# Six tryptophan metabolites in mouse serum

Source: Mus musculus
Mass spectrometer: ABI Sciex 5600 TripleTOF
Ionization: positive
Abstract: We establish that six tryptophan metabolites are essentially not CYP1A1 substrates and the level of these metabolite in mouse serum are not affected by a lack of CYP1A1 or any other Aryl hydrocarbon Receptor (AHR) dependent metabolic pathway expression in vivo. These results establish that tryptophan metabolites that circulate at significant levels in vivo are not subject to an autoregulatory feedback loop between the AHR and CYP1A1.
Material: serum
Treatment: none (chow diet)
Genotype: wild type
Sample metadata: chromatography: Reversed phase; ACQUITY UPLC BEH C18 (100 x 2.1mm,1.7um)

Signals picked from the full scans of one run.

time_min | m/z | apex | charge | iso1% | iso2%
4.28 | 201.108 | 6.5e2 | - | - | -
4.28 | 613.154 | 1.6e2 | - | - | -
4.32 | 161.095 | 1.5e2 | - | - | -
4.32 | 204.123 | 1.0e2 | - | - | -
4.36 | 68.011 | 9.4e2 | - | - | -
4.36 | 155.106 | 1.9e2 | - | - | -
4.40 | 181.083 | 1.8e2 | - | - | -
4.40 | 68.993 | 1.6e2 | - | - | -
4.40 | 98.984 | 7.0e1 | - | - | -
4.45 | 211.093 | 1.3e3 | - | - | -
4.45 | 365.082 | 1.2e3 | - | - | -
4.45 | 153.090 | 6.1e2 | - | - | -
4.45 | 350.082 | 4.2e2 | - | - | -
4.45 | 171.100 | 2.9e2 | - | - | -
4.45 | 218.969 | 1.8e2 | - | - | -
4.45 | 160.074 | 1.7e2 | - | - | -
4.45 | 234.944 | 1.3e2 | - | - | -
4.45 | 261.129 | 1.3e2 | - | - | -
4.45 | 114.970 | 1.0e2 | - | - | -
4.45 | 285.092 | 9.7e1 | - | - | -
4.45 | 145.953 | 9.5e1 | - | - | -
4.45 | 53.844 | 8.5e1 | - | - | -
4.45 | 229.142 | 8.2e1 | - | - | -
4.45 | 81.936 | 7.0e1 | - | - | -
4.49 | 173.080 | 1.1e3 | - | - | -
4.49 | 241.106 | 4.1e2 | - | - | -
4.49 | 492.194 | 3.7e2 | - | - | -
4.49 | 543.273 | 2.1e2 | - | - | -
4.49 | 443.226 | 1.6e2 | - | - | -
4.49 | 131.929 | 1.6e2 | - | - | -
4.49 | 113.106 | 1.4e2 | - | - | -
4.49 | 142.937 | 1.2e2 | - | - | -
4.49 | 133.927 | 1.1e2 | - | - | -
4.49 | 62.865 | 1.1e2 | - | - | -
4.49 | 274.091 | 1.1e2 | - | - | -
4.49 | 120.080 | 9.1e1 | - | - | -
4.49 | 154.965 | 7.3e1 | - | - | -
4.53 | 223.095 | 1.7e2 | - | - | -
4.53 | 55.934 | 1.0e2 | - | - | -
4.53 | 60.044 | 6.6e1 | - | - | -
4.58 | 319.134 | 7.6e2 | - | - | -
4.58 | 515.282 | 2.0e2 | - | - | -
4.58 | 245.078 | 1.2e2 | - | - | -
4.58 | 210.922 | 9.3e1 | - | - | -
4.58 | 156.964 | 8.4e1 | - | - | -
4.58 | 159.963 | 7.9e1 | - | - | -
4.58 | 392.282 | 7.1e1 | - | - | -
4.58 | 489.971 | 7.0e1 | - | - | -
4.58 | 356.282 | 6.7e1 | - | - | -
4.58 | 84.959 | 5.3e1 | - | - | -
4.62 | 317.120 | 8.2e2 | - | - | -
4.62 | 385.608 | 2.9e2 | - | - | -
4.62 | 310.112 | 8.8e1 | - | - | -
4.62 | 129.052 | 4.9e1 | - | - | -
4.66 | 386.111 | 2.5e2 | - | - | -
4.66 | 137.095 | 2.4e2 | - | - | -
4.66 | 173.116 | 1.9e2 | - | - | -
4.66 | 318.984 | 1.8e2 | - | - | -
4.66 | 143.958 | 1.1e2 | - | - | -
4.66 | 122.096 | 9.0e1 | - | - | -
4.66 | 195.065 | 6.7e1 | - | - | -
4.66 | 98.961 | 6.2e1 | - | - | -
4.66 | 193.084 | 5.8e1 | - | - | -
4.66 | 165.089 | 5.0e1 | - | - | -
4.79 | 203.050 | 1.2e3 | - | - | -
4.79 | 213.109 | 1.2e3 | - | - | -
4.79 | 227.127 | 1.1e2 | - | - | -
4.84 | 253.103 | 2.1e3 | - | - | -
4.84 | 276.178 | 1.4e3 | - | - | -
4.84 | 195.100 | 5.5e2 | - | - | -
4.84 | 289.124 | 5.0e2 | - | - | -
4.84 | 177.090 | 4.4e2 | - | - | -
4.84 | 271.115 | 3.0e2 | - | - | -
4.84 | 231.120 | 2.4e2 | - | - | -
4.84 | 117.934 | 2.0e2 | - | - | -
4.84 | 263.137 | 1.8e2 | - | - | -
4.84 | 185.080 | 1.8e2 | - | - | -
4.84 | 249.184 | 1.6e2 | - | - | -
4.84 | 177.054 | 1.6e2 | - | - | -
4.84 | 116.070 | 1.3e2 | - | - | -
4.84 | 155.069 | 1.3e2 | - | - | -
4.88 | 257.980 | 1.7e3 | 1 | 14 | -
4.88 | 492.969 | 4.8e2 | - | - | -
4.88 | 214.015 | 4.0e2 | - | - | -
4.88 | 377.929 | 3.4e2 | - | - | -
4.88 | 292.991 | 3.3e2 | - | - | -
4.88 | 371.101 | 2.5e2 | - | - | -
4.88 | 358.200 | 2.5e2 | - | - | -
4.88 | 399.979 | 2.4e2 | - | - | -
4.88 | 133.051 | 2.3e2 | - | - | -
4.88 | 273.953 | 1.4e2 | - | - | -
4.92 | 125.106 | 1.6e3 | - | - | -
4.92 | 134.059 | 9.8e2 | 1 | 12 | -
4.92 | 232.976 | 8.8e2 | 1 | 17 | -
4.92 | 308.962 | 7.4e2 | - | - | -
4.92 | 481.136 | 6.5e2 | 1 | 43 | -
4.92 | 132.043 | 4.6e2 | - | - | -
4.92 | 507.116 | 4.1e2 | 1 | 40 | -
4.92 | 263.100 | 3.8e2 | - | - | -
4.92 | 281.055 | 2.7e2 | - | - | -
